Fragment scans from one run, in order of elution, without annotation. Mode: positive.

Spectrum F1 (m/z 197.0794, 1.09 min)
83.019  27, 105.065  28, 109.062  64, 128.021  27
135.048  27, 137.059  34, 137.098  29, 146.027  32
151.037  29, 153.088  27, 155.028  31, 155.069  45
155.095  31, 165.072  44, 166.054  32, 169.961  28
178.101  27, 179.070  41, 179.105  28, 179.143  29
188.088  32, 197.081  100

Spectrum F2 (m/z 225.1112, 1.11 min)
96.090  16, 99.082  17, 113.970  18, 127.116  18
129.051  16, 134.038  17, 149.098  17, 152.988  16
165.098  22, 170.072  16, 178.053  19, 180.089  16
181.098  18, 183.097  17, 189.082  20, 192.062  22
194.096  20, 204.044  23, 207.139  23, 208.079  21
214.070  20, 225.112  100

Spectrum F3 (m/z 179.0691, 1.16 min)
97.060  20, 99.049  27, 107.074  22, 107.081  18
110.059  24, 122.044  19, 125.020  30, 132.002  26
139.051  21, 139.962  19, 141.074  23, 143.072  18
143.104  22, 144.985  24, 151.039  20, 154.069  22
157.970  17, 158.077  22, 161.061  29, 162.082  19
163.075  23, 179.065  100

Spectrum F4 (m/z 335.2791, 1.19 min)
85.069  42, 137.060  43, 149.025  47, 156.974  41
160.053  67, 171.022  41, 182.052  52, 185.190  46
190.070  43, 192.104  45, 195.121  100, 196.998  49
208.102  46, 209.104  46, 223.024  41, 225.062  61
239.141  51, 245.034  44, 250.007  41, 260.071  50
283.088  43, 335.276  78

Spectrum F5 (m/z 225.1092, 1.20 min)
100.974  13, 115.940  12, 133.063  10, 141.963  13
147.073  12, 151.110  19, 165.098  14, 165.136  14
166.123  12, 169.018  12, 170.059  12, 183.105  19
185.085  22, 197.077  12, 197.118  13, 199.029  12
200.980  11, 207.101  33, 208.141  21, 209.154  33
215.094  12, 225.111  100

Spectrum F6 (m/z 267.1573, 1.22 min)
111.114  10, 121.103  11, 125.056  9, 131.085  10
143.053  11, 153.053  12, 167.106  10, 172.091  12
173.101  10, 178.093  9, 181.077  10, 188.991  10
192.072  10, 200.082  10, 212.139  11, 240.049  9
245.043  13, 248.106  13, 249.148  19, 252.130  12
255.166  9, 267.158  100

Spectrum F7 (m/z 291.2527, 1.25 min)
83.082  25, 89.055  25, 123.045  100, 124.050  31
125.093  29, 130.121  29, 136.096  25, 139.037  56
151.040  27, 151.096  64, 165.057  30, 171.121  29
187.010  27, 187.110  40, 192.075  36, 195.096  26
196.997  25, 215.094  26, 215.152  26, 265.070  27
275.192  27, 285.975  26

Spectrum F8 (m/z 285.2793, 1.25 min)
91.055  36, 104.971  36, 107.088  36, 114.091  41
121.101  35, 128.068  39, 149.047  42, 167.063  37
182.051  38, 203.105  36, 208.133  39, 208.975  38
209.106  35, 212.130  38, 224.984  36, 241.070  36
252.313  41, 253.163  39, 257.068  36, 263.084  39
264.139  42, 285.282  100

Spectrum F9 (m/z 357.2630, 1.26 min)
84.080  20, 127.040  16, 139.041  15, 143.108  21
159.099  16, 171.061  16, 183.102  46, 196.094  19
197.042  16, 197.077  27, 198.084  16, 213.090  21
217.075  16, 224.106  16, 240.141  20, 273.115  16
278.101  18, 293.063  16, 319.153  17, 326.073  17
338.144  16, 357.261  100

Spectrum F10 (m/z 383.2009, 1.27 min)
102.091  34, 109.064  34, 111.114  30, 166.983  38
181.090  29, 183.100  100, 207.136  31, 221.090  30
222.110  34, 223.092  79, 225.108  96, 235.018  34
247.048  30, 253.138  30, 266.068  30, 291.101  30
305.160  33, 306.078  32, 350.137  40, 353.142  38
355.118  32, 381.112  35

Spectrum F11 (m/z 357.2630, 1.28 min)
107.024  30, 107.070  30, 130.092  29, 157.076  27
171.087  26, 181.086  71, 183.096  71, 196.092  37
197.117  28, 199.054  25, 226.006  28, 260.087  24
271.131  26, 276.067  35, 311.016  31, 319.075  26
322.283  31, 339.125  28, 341.185  27, 355.129  24
355.280  57, 357.261  100

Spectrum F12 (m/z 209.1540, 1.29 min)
97.105  44, 99.044  80, 109.106  46, 123.080  45
127.107  45, 131.087  48, 133.100  46, 145.098  45
149.025  52, 149.061  54, 149.098  54, 153.071  44
153.092  78, 168.084  45, 179.036  54, 185.014  44
193.126  100, 197.067  43, 199.067  48, 203.119  54
205.121  47, 209.151  94

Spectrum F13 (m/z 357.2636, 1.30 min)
97.031  19, 141.003  24, 167.065  16, 177.044  19
183.102  62, 184.099  17, 192.040  17, 198.076  17
205.096  18, 211.131  18, 228.080  20, 231.139  19
235.094  18, 245.068  21, 256.898  18, 299.055  16
301.155  17, 307.195  19, 311.047  19, 331.108  18
355.278  16, 357.260  100

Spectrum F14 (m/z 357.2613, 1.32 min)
104.963  18, 125.100  27, 143.110  24, 159.076  21
179.084  18, 183.100  27, 184.105  29, 186.116  19
188.012  19, 189.065  27, 197.050  19, 207.056  25
217.096  21, 218.099  20, 255.027  21, 268.109  19
280.135  21, 298.065  19, 299.264  21, 355.098  19
355.282  51, 357.261  100

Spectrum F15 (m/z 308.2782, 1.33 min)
121.040  65, 121.103  65, 123.078  69, 127.076  82
141.027  77, 151.096  100, 165.084  71, 184.093  82
192.083  70, 193.083  76, 194.095  70, 195.110  68
220.081  86, 223.051  75, 225.044  68, 227.110  74
265.057  71, 279.002  69, 280.059  76, 284.052  91
289.178  71, 292.267  83

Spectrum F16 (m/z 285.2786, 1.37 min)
103.076  64, 107.086  67, 109.101  58, 116.077  72
125.101  68, 130.156  63, 167.106  61, 185.109  59
189.022  63, 190.070  66, 193.064  56, 199.054  69
217.070  66, 219.102  64, 241.076  62, 245.003  58
249.165  56, 251.159  56, 263.097  74, 266.101  69
283.305  70, 285.282  100

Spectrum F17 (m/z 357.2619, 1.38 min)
114.090  18, 143.043  19, 157.079  16, 162.074  16
170.994  19, 175.110  17, 180.088  18, 181.050  16
182.101  16, 183.064  17, 183.098  32, 184.107  16
192.186  16, 195.099  18, 199.096  24, 213.163  17
231.112  16, 233.149  17, 266.026  18, 271.092  16
355.277  42, 357.263  100

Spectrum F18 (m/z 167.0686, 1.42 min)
100.989  21, 107.051  29, 107.083  21, 109.061  24
111.081  24, 111.969  29, 121.066  23, 121.101  50
122.070  24, 124.046  22, 126.950  24, 126.986  21
134.054  29, 137.030  30, 142.979  34, 143.048  26
145.059  22, 152.982  25, 154.029  34, 154.971  26
156.081  27, 167.069  100

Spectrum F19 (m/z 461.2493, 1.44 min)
102.057  21, 125.098  30, 145.100  25, 165.084  20
179.065  19, 183.099  61, 185.120  24, 198.143  21
203.125  22, 223.101  20, 238.011  19, 245.127  24
255.097  19, 261.088  24, 267.168  31, 273.129  24
300.159  25, 301.141  100, 304.126  20, 327.176  19
357.050  20, 375.008  20

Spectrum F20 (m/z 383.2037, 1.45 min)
129.051  35, 149.030  42, 167.070  32, 183.100  93
184.106  35, 192.076  35, 217.073  32, 222.110  38
223.095  100, 225.107  71, 226.113  32, 235.045  35
239.090  37, 241.054  36, 266.042  34, 266.149  31
279.061  39, 282.008  32, 297.050  34, 301.149  39
343.160  33, 381.188  35

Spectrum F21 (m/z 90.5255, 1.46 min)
79.016  20, 90.527  100

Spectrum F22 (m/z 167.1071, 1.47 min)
84.962  100, 93.071  67, 95.083  54, 107.050  97
109.063  46, 113.059  57, 116.965  63, 121.101  90
124.046  53, 125.060  54, 125.097  66, 125.984  79
127.047  47, 127.078  57, 131.037  53, 136.054  64
142.096  71, 146.028  48, 148.068  64, 149.028  58
149.963  50, 151.051  48

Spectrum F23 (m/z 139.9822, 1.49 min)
90.024  75, 91.034  51, 95.084  50, 97.068  100
97.965  58, 99.080  50, 100.034  52, 105.071  36
111.041  39, 113.096  40, 116.969  62, 118.052  68
121.066  41, 121.969  79, 123.045  41, 125.113  37
126.067  53, 126.959  45, 127.051  59, 130.056  38
130.978  46, 139.984  82

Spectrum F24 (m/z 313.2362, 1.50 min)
97.027  15, 97.070  15, 105.036  21, 114.089  16
125.134  16, 157.099  15, 165.035  17, 169.055  15
181.058  17, 183.048  17, 183.101  23, 187.080  15
199.093  18, 207.062  18, 214.127  15, 234.099  18
235.097  15, 240.157  20, 245.158  20, 273.142  16
295.184  25, 313.236  100

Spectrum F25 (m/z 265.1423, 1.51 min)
83.088  25, 99.043  25, 107.084  26, 111.081  23
113.061  23, 136.070  24, 147.065  24, 162.046  28
165.100  24, 166.085  25, 171.087  27, 179.086  24
180.115  24, 183.096  25, 187.082  25, 205.117  25
219.072  32, 246.184  26, 247.130  29, 248.115  26
249.022  25, 265.143  100

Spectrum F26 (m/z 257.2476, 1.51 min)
84.959  34, 109.062  30, 121.065  29, 125.082  30
133.090  33, 139.111  43, 141.088  38, 167.070  29
177.118  45, 180.069  34, 180.887  37, 181.047  30
188.050  37, 195.096  29, 199.102  35, 200.054  33
201.098  31, 216.973  30, 237.215  30, 239.169  33
241.142  30, 257.250  100

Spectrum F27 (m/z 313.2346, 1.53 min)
109.103  10, 111.079  10, 133.095  12, 142.172  12
153.029  12, 154.901  11, 161.093  10, 171.079  10
174.049  13, 181.034  11, 183.100  13, 199.091  15
227.062  11, 235.112  9, 240.089  11, 255.065  14
263.079  14, 273.060  11, 287.082  12, 295.230  10
297.201  10, 313.236  100

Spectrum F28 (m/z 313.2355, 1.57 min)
90.020  14, 105.031  13, 121.099  14, 130.160  14
139.058  16, 155.112  16, 169.049  14, 181.087  14
183.035  17, 183.097  23, 184.096  20, 199.059  15
225.074  14, 235.119  14, 239.055  15, 241.162  15
246.124  14, 253.265  14, 284.065  14, 296.204  15
311.170  14, 313.234  100

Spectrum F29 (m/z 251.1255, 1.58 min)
95.050  19, 95.086  16, 97.102  21, 109.026  17
125.093  18, 131.087  16, 133.089  20, 137.062  15
153.095  16, 156.091  13, 157.002  19, 167.011  20
171.103  14, 172.098  18, 175.107  14, 203.091  15
215.127  15, 217.087  18, 233.147  20, 235.176  16
239.104  16, 251.123  100

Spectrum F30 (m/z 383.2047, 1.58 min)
165.096  28, 183.096  100, 183.121  27, 193.083  23
207.066  28, 208.085  32, 211.097  26, 212.974  24
221.077  36, 222.081  26, 223.096  88, 225.071  48
225.106  99, 226.152  23, 248.096  25, 275.113  24
309.087  23, 317.242  25, 332.136  30, 345.148  23
356.265  23, 373.213  23

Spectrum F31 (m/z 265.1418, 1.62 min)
89.059  15, 99.039  19, 113.964  17, 122.070  22
143.109  15, 147.116  17, 161.096  17, 171.082  21
173.106  19, 180.088  17, 186.974  18, 187.110  18
199.065  21, 201.121  28, 205.084  16, 205.121  17
216.104  18, 218.989  17, 224.100  19, 241.076  18
247.230  28, 265.140  100

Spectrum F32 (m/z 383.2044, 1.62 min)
123.043  32, 181.081  42, 183.097  95, 183.145  30
199.110  30, 209.077  40, 211.090  37, 221.074  39
223.093  88, 224.099  29, 225.069  31, 225.109  100
234.065  33, 239.090  38, 243.136  28, 251.045  28
252.067  45, 260.132  37, 306.165  31, 363.123  34
367.024  29, 381.349  34

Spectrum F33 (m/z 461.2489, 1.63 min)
101.067  33, 133.086  33, 182.086  32, 183.098  100
188.071  43, 193.047  66, 218.140  32, 235.106  35
248.977  31, 263.132  31, 278.023  32, 292.075  33
301.144  82, 315.032  34, 322.150  33, 325.994  34
329.119  32, 330.059  38, 346.161  35, 399.162  34
422.311  33, 459.118  37

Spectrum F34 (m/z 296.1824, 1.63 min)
89.056  18, 113.970  16, 114.091  13, 127.116  11
133.055  14, 145.052  16, 149.022  17, 155.072  11
155.114  11, 159.063  17, 183.102  100, 184.101  19
205.086  13, 210.048  11, 214.992  13, 226.119  12
233.147  14, 237.113  13, 239.235  12, 257.252  16
276.047  11, 277.039  13

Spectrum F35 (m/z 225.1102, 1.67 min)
109.100  13, 113.099  17, 119.086  14, 121.066  14
124.088  14, 131.085  13, 133.101  14, 135.082  13
141.961  17, 155.181  12, 160.997  15, 161.096  15
165.134  19, 173.077  13, 184.071  13, 189.076  13
193.055  13, 207.136  23, 209.155  23, 216.051  13
223.098  15, 225.108  100

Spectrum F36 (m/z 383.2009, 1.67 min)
181.083  27, 183.097  100, 184.104  17, 191.071  15
192.076  21, 192.095  15, 220.180  24, 221.078  31
222.009  16, 222.077  31, 223.093  65, 225.109  68
241.106  15, 252.074  21, 295.114  15, 305.151  21
310.087  16, 314.091  16, 323.114  17, 328.234  16
339.212  16, 367.150  20

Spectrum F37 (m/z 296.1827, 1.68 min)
95.053  13, 107.087  24, 109.100  21, 115.038  13
125.098  15, 135.080  15, 136.075  29, 143.105  14
162.076  15, 168.032  15, 170.072  14, 175.115  13
183.101  100, 184.102  15, 195.139  13, 196.053  14
239.240  13, 244.141  14, 257.249  32, 279.081  15
281.136  15, 294.209  13

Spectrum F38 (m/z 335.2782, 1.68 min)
143.108  46, 165.003  34, 166.063  48, 173.061  34
176.990  46, 178.082  36, 180.088  44, 181.087  39
185.184  41, 190.070  34, 195.123  79, 197.131  51
227.131  34, 229.051  39, 229.094  39, 236.119  35
245.111  49, 272.065  35, 275.166  42, 318.063  36
320.301  36, 335.282  100

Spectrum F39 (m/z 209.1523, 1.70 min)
124.024  87, 130.051  92, 133.101  76, 135.043  81
135.119  100, 143.105  87, 149.098  99, 151.043  84
151.151  90, 155.104  86, 159.048  91, 165.133  92
175.147  72, 176.071  85, 177.054  73, 179.075  77
187.118  87, 189.049  72, 191.109  90, 193.144  75
198.051  76, 199.101  95

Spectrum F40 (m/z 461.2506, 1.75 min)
116.064  19, 125.096  23, 179.110  21, 183.097  100
223.107  25, 236.118  23, 243.127  19, 247.129  19
251.121  20, 253.103  19, 257.101  24, 265.142  26
268.138  26, 271.082  19, 279.134  25, 286.076  24
291.050  20, 301.140  53, 303.160  20, 303.225  21
354.062  24, 418.162  20

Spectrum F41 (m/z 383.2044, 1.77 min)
106.072  18, 109.031  18, 159.018  16, 175.086  17
176.996  16, 181.084  31, 183.099  100, 199.097  19
203.136  17, 205.087  29, 207.028  18, 207.102  16
213.116  17, 221.083  17, 223.093  64, 224.097  31
225.109  67, 240.154  17, 268.073  17, 305.158  35
355.106  16, 383.199  19

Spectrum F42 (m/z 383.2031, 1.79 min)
167.001  17, 167.060  15, 181.047  16, 181.081  41
183.099  100, 187.061  17, 197.079  17, 199.063  16
210.074  18, 211.096  29, 213.110  15, 223.093  53
224.100  23, 224.976  15, 225.112  25, 226.113  17
234.056  15, 241.144  16, 259.084  15, 283.064  17
292.120  17, 309.101  16

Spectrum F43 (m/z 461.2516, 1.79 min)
181.082  37, 183.097  49, 189.005  35, 197.051  25
208.062  24, 208.986  24, 212.067  25, 221.052  22
257.021  27, 264.129  22, 267.161  22, 275.130  22
289.063  21, 291.010  22, 299.152  27, 300.151  22
301.144  100, 303.126  29, 321.003  24, 353.090  22
359.179  22, 390.271  29

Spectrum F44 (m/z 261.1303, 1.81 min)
85.064  22, 95.050  14, 95.079  15, 109.035  16
113.059  13, 141.053  14, 143.105  16, 148.974  15
150.990  14, 151.100  13, 169.055  13, 172.079  16
180.091  21, 207.138  32, 209.121  14, 217.111  14
225.071  15, 227.165  14, 239.086  18, 243.091  17
244.235  13, 261.131  100

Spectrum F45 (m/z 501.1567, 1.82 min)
116.072  19, 127.047  20, 161.056  16, 207.068  30
219.078  15, 220.079  16, 223.094  30, 225.109  17
249.027  17, 271.177  19, 279.078  16, 283.151  23
289.144  21, 317.086  37, 320.195  15, 322.090  17
333.140  16, 343.144  16, 355.174  20, 413.044  15
451.195  15, 501.156  100

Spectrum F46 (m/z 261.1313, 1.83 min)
87.048  7, 113.060  7, 127.076  8, 127.107  7
133.098  6, 152.978  6, 160.066  6, 167.091  10
170.088  7, 196.103  8, 209.150  7, 215.096  8
225.151  6, 227.977  8, 228.136  6, 242.176  6
243.122  9, 245.132  6, 249.275  7, 251.102  7
259.136  6, 261.132  100

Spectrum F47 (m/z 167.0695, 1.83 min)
84.962  30, 91.059  27, 108.944  21, 109.063  23
120.082  25, 121.103  17, 123.116  25, 125.094  19
125.987  19, 126.946  26, 131.112  27, 139.107  30
141.058  17, 142.068  19, 144.998  28, 149.025  18
149.057  22, 149.963  23, 150.041  19, 151.100  25
154.056  21, 167.070  100

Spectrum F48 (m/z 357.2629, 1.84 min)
107.084  19, 121.099  20, 131.044  19, 141.058  21
177.099  19, 183.101  84, 195.064  18, 195.099  19
197.116  20, 199.009  22, 200.090  18, 210.089  26
211.090  19, 217.082  35, 224.078  20, 225.113  21
245.065  18, 277.145  23, 331.144  24, 331.180  23
355.284  37, 357.259  100

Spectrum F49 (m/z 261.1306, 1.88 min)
95.090  9, 107.086  9, 112.078  7, 118.051  7
121.057  7, 150.087  9, 160.055  9, 164.079  8
179.078  9, 183.051  7, 184.066  8, 194.073  9
200.070  9, 204.083  8, 213.078  7, 225.155  8
241.171  11, 242.096  8, 243.049  8, 245.068  8
251.077  7, 261.131  100

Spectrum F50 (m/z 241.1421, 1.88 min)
89.070  46, 99.043  42, 111.084  59, 112.123  34
134.090  37, 141.131  37, 151.073  38, 166.062  35
177.136  34, 180.072  36, 181.048  48, 189.109  39
192.084  38, 199.064  39, 201.192  42, 205.130  35
207.068  34, 207.133  35, 209.039  42, 219.101  35
220.035  38, 241.139  100

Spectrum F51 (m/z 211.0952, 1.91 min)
98.991  32, 99.045  27, 109.066  28, 111.041  32
113.055  31, 123.114  29, 137.098  27, 140.037  31
142.984  32, 143.993  30, 154.039  28, 166.095  31
169.086  29, 179.044  30, 179.065  28, 184.126  28
187.990  27, 190.092  37, 193.083  48, 193.122  41
195.118  28, 211.092  100

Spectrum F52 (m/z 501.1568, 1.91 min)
192.075  32, 193.080  23, 205.067  18, 221.998  21
224.982  17, 226.143  19, 231.145  19, 249.081  19
261.021  20, 269.119  31, 271.115  23, 273.043  18
284.069  20, 297.088  19, 301.145  19, 305.147  22
339.046  20, 341.182  21, 387.093  18, 399.158  18
446.104  18, 501.158  100

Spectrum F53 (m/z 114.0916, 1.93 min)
97.064  8, 114.091  100

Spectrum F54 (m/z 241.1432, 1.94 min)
90.060  25, 93.071  27, 101.059  24, 107.057  25
107.086  27, 109.068  26, 133.054  28, 141.093  24
145.064  24, 148.073  24, 149.103  26, 153.091  28
180.040  25, 181.050  37, 181.086  35, 196.106  25
200.030  25, 209.044  25, 218.043  54, 233.041  24
234.120  27, 241.139  100

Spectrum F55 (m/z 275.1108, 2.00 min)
115.036  8, 119.090  8, 125.060  7, 125.100  7
149.027  8, 158.057  8, 167.070  8, 179.105  8
184.074  7, 186.108  10, 201.112  8, 202.989  9
211.032  8, 214.064  8, 215.065  8, 217.107  20
227.026  7, 233.009  7, 236.074  7, 239.132  7
249.015  9, 275.109  100

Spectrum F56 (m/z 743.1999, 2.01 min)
124.044  23, 153.123  25, 169.062  23, 194.073  24
201.031  22, 240.965  22, 272.092  24, 291.091  41
293.093  22, 305.154  24, 350.797  25, 358.054  22
381.186  24, 383.098  100, 384.097  43, 385.093  30
399.081  25, 447.664  20, 453.166  24, 485.147  21
501.167  45, 587.223  22

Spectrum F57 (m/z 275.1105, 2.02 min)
83.049  9, 87.044  8, 91.055  11, 107.053  11
111.083  10, 117.090  7, 146.062  8, 169.036  8
175.118  8, 188.047  8, 191.025  10, 191.179  8
208.091  7, 220.147  11, 232.065  9, 236.098  8
241.144  9, 243.139  8, 257.252  8, 265.113  11
273.132  9, 275.111  100

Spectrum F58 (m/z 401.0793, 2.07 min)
117.088  7, 171.032  7, 189.043  16, 192.080  12
193.086  7, 201.112  8, 202.104  10, 215.059  7
227.065  7, 233.009  7, 233.072  28, 242.012  8
245.096  8, 249.105  7, 277.096  15, 295.107  8
319.132  12, 321.121  44, 322.124  16, 385.116  12
399.310  18, 401.078  100

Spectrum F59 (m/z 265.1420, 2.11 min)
99.044  41, 105.073  18, 121.895  16, 123.047  17
133.061  17, 140.077  17, 152.108  16, 168.097  18
179.108  18, 183.115  16, 187.086  19, 187.120  16
191.083  28, 194.051  16, 208.082  17, 209.116  28
211.139  18, 214.087  16, 218.055  15, 247.134  27
249.145  28, 265.141  100

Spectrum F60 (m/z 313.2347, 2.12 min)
97.102  11, 107.086  11, 109.066  11, 123.120  11
125.096  11, 146.096  12, 165.074  12, 174.059  10
177.115  10, 186.097  10, 197.120  10, 199.100  10
211.165  18, 225.089  12, 240.095  13, 253.106  10
255.084  16, 260.209  12, 279.135  11, 296.239  10
297.161  13, 313.234  100

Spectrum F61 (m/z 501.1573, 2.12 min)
137.060  8, 138.065  11, 171.025  8, 172.100  8
192.084  10, 221.095  10, 223.095  10, 225.111  21
226.167  9, 251.137  8, 257.158  10, 267.120  8
275.173  8, 277.100  11, 297.126  9, 299.147  14
301.135  13, 305.183  8, 306.670  11, 327.112  9
392.234  9, 501.158  100

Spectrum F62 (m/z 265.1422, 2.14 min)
85.029  27, 95.085  22, 109.065  24, 109.101  24
133.086  24, 152.113  26, 169.004  24, 173.980  21
181.044  22, 187.078  22, 187.110  29, 192.077  24
200.071  25, 207.101  23, 207.138  22, 208.136  21
223.088  37, 246.122  23, 247.129  51, 249.112  34
249.148  40, 265.139  100

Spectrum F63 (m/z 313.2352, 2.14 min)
97.029  9, 128.084  9, 137.109  11, 139.121  18
143.117  11, 154.056  12, 179.076  10, 182.025  10
192.948  9, 193.124  9, 195.030  11, 196.036  10
201.052  9, 209.087  10, 209.124  11, 216.119  15
222.122  12, 289.141  9, 291.088  11, 294.097  9
295.190  12, 313.236  100

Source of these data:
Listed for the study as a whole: Homo sapiens, environmental samples
Acquired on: maXis
Preparation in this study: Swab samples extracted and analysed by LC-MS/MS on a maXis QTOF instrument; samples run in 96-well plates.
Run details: material: house wall surface
Dataset: Amazon skin and environmental samples
Accession: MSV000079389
